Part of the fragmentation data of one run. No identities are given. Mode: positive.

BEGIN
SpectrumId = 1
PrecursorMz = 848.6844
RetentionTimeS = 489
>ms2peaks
[184.0728,1216], [761.5927,722], [790.6265,9999]
END

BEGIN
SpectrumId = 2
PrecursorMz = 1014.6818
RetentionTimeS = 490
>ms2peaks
[809.6379,86], [831.6223,1056], [955.6171,1153]
[992.7169,60], [1011.4603,75], [1014.6893,9999]
END

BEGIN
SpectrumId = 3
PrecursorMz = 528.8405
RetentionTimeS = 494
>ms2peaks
[367.1927,9999], [507.3496,2849], [528.8403,5161]
END

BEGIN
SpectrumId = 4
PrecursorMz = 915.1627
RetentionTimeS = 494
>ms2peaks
[88.1146,486], [184.0687,2333], [627.5516,324]
[788.6279,7084], [789.6182,3064], [790.6527,1637]
[810.5841,9999], [811.6071,2895], [812.6485,1476]
[855.5826,1135], [857.6191,1137], [858.6631,3413]
[915.1598,5371]
END

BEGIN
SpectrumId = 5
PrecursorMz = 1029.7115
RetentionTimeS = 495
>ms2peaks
[184.0727,699], [857.6472,664], [981.6354,1108]
[1018.7247,9999], [1019.7272,417], [1029.7250,3432]
END

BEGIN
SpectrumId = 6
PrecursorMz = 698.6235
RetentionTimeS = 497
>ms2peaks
[59.0621,162], [88.1136,1423], [100.1123,130]
[184.0732,99], [308.1811,71], [308.2034,143]
[309.0534,200], [311.2952,788], [312.2979,172]
[341.3037,135], [397.2982,308], [425.3304,218]
[557.4185,153], [578.5163,98], [579.5352,411]
[581.5402,157], [583.5485,157], [591.3751,178]
[600.5121,219], [625.3657,122], [638.3601,62]
[638.5063,62], [640.4434,62], [662.6196,105]
[663.4628,105], [663.5464,188], [680.6340,148]
[680.6669,106], [681.4267,658], [681.4793,127]
[681.5067,149], [681.5573,85], [681.5806,64]
[681.6006,64], [690.4896,85], [698.6310,9999]
END

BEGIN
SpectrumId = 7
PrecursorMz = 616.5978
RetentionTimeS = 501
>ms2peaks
[313.2731,1382], [314.2786,2339], [315.2812,1147]
[341.3034,917], [342.3072,2081], [343.3114,1587]
[579.5380,322], [581.5400,9999], [599.5523,458]
END

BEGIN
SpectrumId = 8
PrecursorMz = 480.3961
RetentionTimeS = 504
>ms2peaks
[88.1130,8149], [89.1169,2878], [90.1188,497]
[281.0491,296], [371.1090,341], [480.3960,9999]
END

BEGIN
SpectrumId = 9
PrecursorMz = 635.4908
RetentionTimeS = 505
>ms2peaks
[396.4030,9999], [413.2693,5104]
END

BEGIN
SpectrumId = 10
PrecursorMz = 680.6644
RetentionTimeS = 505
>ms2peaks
[59.0628,1144], [264.2693,107], [439.1937,101]
[495.2624,486], [551.3278,680], [604.6030,431]
[607.3852,834], [662.6430,134], [663.4528,3286]
[680.6653,9999]
END

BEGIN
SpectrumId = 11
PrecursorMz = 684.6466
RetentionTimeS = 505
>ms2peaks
[88.1167,331], [265.2543,383], [282.2694,480]
[293.2253,288], [294.2074,115], [294.2255,173]
[300.2798,175], [391.2786,200], [429.0866,418]
[551.5041,158], [648.6174,1499], [666.6323,3542]
[684.6427,9999]
END

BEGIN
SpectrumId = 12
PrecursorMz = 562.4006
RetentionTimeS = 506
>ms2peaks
[88.1131,1660], [562.3985,9999]
END

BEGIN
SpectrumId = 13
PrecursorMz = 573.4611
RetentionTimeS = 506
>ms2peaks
[59.0629,9999], [500.4517,2302]
END

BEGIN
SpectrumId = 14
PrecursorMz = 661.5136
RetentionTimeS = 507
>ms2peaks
[271.1003,67], [413.2696,124], [661.5182,9999]
END

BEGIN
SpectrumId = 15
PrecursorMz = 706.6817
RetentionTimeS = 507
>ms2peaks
[59.0628,1063], [184.0731,236], [264.2681,105]
[630.6218,389], [706.6790,9999]
END

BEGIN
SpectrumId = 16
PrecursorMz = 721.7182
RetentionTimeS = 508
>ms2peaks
[59.0632,1192], [184.0717,1003], [264.2682,2650]
[282.2763,741], [321.2075,386], [451.2104,375]
[580.5315,4336], [586.5888,775], [604.6023,9999]
[606.5579,2731], [622.6097,3312], [622.6436,482]
[630.5862,443], [630.6447,305], [648.6392,548]
[661.5042,774], [721.7117,4477]
END

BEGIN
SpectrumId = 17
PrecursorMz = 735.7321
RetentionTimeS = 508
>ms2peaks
[88.1135,1860], [184.0731,9999], [185.0768,1614]
[630.6140,1149], [648.6299,488], [735.7335,5692]
END

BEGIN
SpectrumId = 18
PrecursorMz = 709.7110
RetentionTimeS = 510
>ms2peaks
[59.0618,144], [59.0660,308], [60.0665,339]
[88.1126,1789], [98.0999,106], [184.0702,138]
[184.0896,87], [264.2648,148], [319.2339,305]
[319.2881,153], [413.2648,391], [432.2713,133]
[440.2085,224], [496.2914,190], [552.3385,339]
[594.5479,260], [604.5968,945], [604.6208,617]
[605.5475,184], [608.3949,579], [615.6036,477]
[621.4816,160], [622.5926,280], [622.6180,213]
[622.6415,213], [651.4341,109], [651.5149,191]
[655.7587,55], [664.4630,1597], [674.5371,388]
[691.5737,112], [692.4091,225], [692.4684,281]
[700.9550,226], [707.2563,170], [709.7117,9999]
END

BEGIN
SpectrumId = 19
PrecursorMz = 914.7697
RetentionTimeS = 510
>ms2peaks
[88.1138,511], [788.6078,53], [810.5859,66]
[829.5562,145], [854.6211,70], [855.5911,95]
[856.5814,143], [914.7714,9999]
END

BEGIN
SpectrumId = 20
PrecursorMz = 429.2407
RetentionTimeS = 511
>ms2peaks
[59.0637,144], [88.1157,327], [89.1186,57]
[102.1299,196], [103.1312,214], [121.0669,133]
[133.1051,62], [137.0939,82], [139.0767,178]
[163.1104,235], [165.0910,632], [173.0944,92]
[175.1104,142], [177.0882,71], [181.0184,72]
[205.1118,58], [205.1221,72], [219.1439,119]
[309.0509,165], [309.1916,71], [324.9915,72]
[369.1584,257], [369.2099,129], [373.3136,103]
[383.3276,1488], [429.2387,9999]
END

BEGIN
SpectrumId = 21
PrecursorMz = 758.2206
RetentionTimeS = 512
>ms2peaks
[147.0656,203], [207.0328,162], [221.0836,348]
[266.9982,88], [281.0507,1761], [295.1028,78]
[326.9664,157], [341.0180,851], [355.0680,640]
[415.0364,565], [429.0879,877], [503.1074,1306]
[741.1948,85], [758.2197,9999]
END

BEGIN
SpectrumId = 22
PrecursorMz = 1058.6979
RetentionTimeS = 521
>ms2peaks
[184.0726,187], [550.3356,80], [875.6288,111]
[885.6804,93], [886.6824,194], [999.6190,1239]
[1009.6649,128], [1010.6650,295], [1011.6732,72]
[1046.7546,1467], [1047.7581,2118], [1048.7665,1122]
[1053.2167,71], [1058.6984,9999]
END

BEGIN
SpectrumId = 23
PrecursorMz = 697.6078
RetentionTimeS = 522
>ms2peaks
[59.0637,1135], [413.2690,52], [577.4904,184]
[580.5493,96], [582.5372,633], [599.5160,271]
[600.4819,62], [697.6060,9999]
END

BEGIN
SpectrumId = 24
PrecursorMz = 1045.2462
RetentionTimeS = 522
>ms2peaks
[184.0734,2564], [185.0766,436], [550.3440,317]
[859.6578,761], [860.6674,303], [861.6398,560]
[861.6695,1772], [863.6952,327], [885.6922,662]
[886.6611,843], [886.6990,331], [983.6416,1345]
[984.6336,681], [985.6550,1796], [986.6362,665]
[1009.6670,1034], [1010.6434,732], [1010.6740,446]
[1019.7054,642], [1020.7286,9472], [1021.6755,525]
[1021.7396,9560], [1022.7214,440], [1022.7667,525]
[1042.7263,9999], [1043.7261,7964], [1045.2345,6548]
END

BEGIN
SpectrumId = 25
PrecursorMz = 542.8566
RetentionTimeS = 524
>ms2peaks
[367.1947,9999], [535.3818,3012], [542.8561,4165]
END

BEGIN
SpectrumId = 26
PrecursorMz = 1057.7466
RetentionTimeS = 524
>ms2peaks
[184.0740,570], [885.6725,945], [1009.6606,1164]
[1046.7506,9999], [1047.7441,825], [1057.7373,3047]
END

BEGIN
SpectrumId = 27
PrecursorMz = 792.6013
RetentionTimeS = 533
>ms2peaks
[184.0730,875], [651.5312,9999], [734.5681,3725]
END

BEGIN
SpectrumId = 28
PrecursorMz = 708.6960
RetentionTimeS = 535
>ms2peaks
[59.0632,1009], [88.1123,56], [100.1148,71]
[184.0732,140], [185.0761,70], [264.2733,118]
[318.2107,74], [367.1967,220], [409.3343,460]
[411.3384,176], [411.3632,76], [435.3517,76]
[437.3567,108], [491.4173,60], [495.2615,81]
[521.4636,86], [542.8707,232], [547.4748,97]
[575.5025,68], [593.5123,72], [593.5586,107]
[603.5219,203], [603.5425,273], [614.6184,74]
[630.5319,68], [631.5472,276], [632.6383,452]
[649.5558,105], [663.4550,343], [663.4758,133]
[673.5580,107], [690.5880,82], [691.4692,109]
[691.5901,95], [691.7270,167], [708.6985,9999]
END

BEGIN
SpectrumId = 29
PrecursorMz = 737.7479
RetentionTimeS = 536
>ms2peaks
[88.1127,2204], [179.0021,886], [179.9995,315]
[184.0732,1996], [185.0752,639], [186.0762,659]
[264.2614,182], [367.2075,188], [413.2711,285]
[431.2915,495], [432.2856,1494], [449.3030,238]
[579.5385,2344], [632.6257,1436], [650.6493,903]
[661.5655,604], [677.4304,319], [677.4932,638]
[684.5430,266], [684.5674,348], [702.5729,4653]
[702.6351,204], [702.7231,186], [718.4981,263]
[719.6285,263], [720.5226,2059], [720.5884,1157]
[737.7511,9999]
END

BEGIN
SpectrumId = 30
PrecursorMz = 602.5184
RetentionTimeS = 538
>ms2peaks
[88.1131,3276], [212.1197,499], [367.1869,120]
[416.2556,188], [417.2531,115], [511.2346,104]
[525.2084,172], [528.4734,115], [537.2473,131]
[555.2634,177], [567.5432,100], [585.4335,101]
[602.5168,9999]
END

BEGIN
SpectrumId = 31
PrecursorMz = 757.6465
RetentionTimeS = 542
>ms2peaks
[59.0640,446], [100.1132,590], [146.9818,439]
[184.0747,341], [552.5046,935], [573.4890,258]
[574.4875,1434], [649.5076,161], [697.4617,167]
[697.4858,156], [697.5915,287], [698.4789,2855]
[699.5936,218], [722.5978,170], [757.6411,9999]
END

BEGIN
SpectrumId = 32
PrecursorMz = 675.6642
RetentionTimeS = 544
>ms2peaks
[360.3514,1953], [640.6260,9999], [675.6625,1106]
END

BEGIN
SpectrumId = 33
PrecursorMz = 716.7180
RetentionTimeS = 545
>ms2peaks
[59.0630,9999], [184.0748,667], [601.5118,1070]
[699.4864,643], [699.5909,1154], [714.3876,335]
END

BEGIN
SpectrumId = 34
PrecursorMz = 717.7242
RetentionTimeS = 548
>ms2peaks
[59.0636,9999], [60.0650,965], [60.0842,800]
[184.0727,4124], [640.6287,734]
END

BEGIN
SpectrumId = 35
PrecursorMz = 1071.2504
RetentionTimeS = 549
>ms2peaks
[413.2658,2099], [680.6154,2350], [865.7006,507]
[887.6846,9999], [888.6874,2863], [1011.6764,9283]
[1012.6828,4236], [1071.2513,2022]
END

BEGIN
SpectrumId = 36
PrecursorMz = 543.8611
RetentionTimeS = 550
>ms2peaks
[367.1923,9999], [537.3970,2773], [543.8629,5361]
END

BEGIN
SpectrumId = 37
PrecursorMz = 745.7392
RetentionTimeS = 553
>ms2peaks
[88.0770,282], [88.1135,5000], [184.0721,329]
[745.7376,9999]
END

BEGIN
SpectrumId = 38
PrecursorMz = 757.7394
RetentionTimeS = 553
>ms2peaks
[83.0872,213], [100.1132,3174], [337.2412,442]
[338.2447,384], [574.4848,121], [696.5814,96]
[697.5861,1456], [698.4757,170], [757.7415,9999]
END

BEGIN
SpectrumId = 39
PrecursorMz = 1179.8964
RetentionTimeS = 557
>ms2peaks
[184.0736,407], [1048.7656,9501], [1097.7689,1809]
[1179.8944,9999]
END

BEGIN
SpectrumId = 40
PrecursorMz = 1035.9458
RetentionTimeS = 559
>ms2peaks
[184.0720,117], [894.7385,89], [948.7360,1949]
[974.7430,130], [975.7458,69], [977.7667,318]
[996.7416,159], [997.7250,92], [1018.9254,161]
[1022.7391,81], [1035.9491,9999]
END

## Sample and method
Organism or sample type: Mus musculus
Study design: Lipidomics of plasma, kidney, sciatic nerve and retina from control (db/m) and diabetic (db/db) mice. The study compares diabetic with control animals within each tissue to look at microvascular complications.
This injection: enos background: +/+; material: retina; health: diabetic; genotype: db/db
Project: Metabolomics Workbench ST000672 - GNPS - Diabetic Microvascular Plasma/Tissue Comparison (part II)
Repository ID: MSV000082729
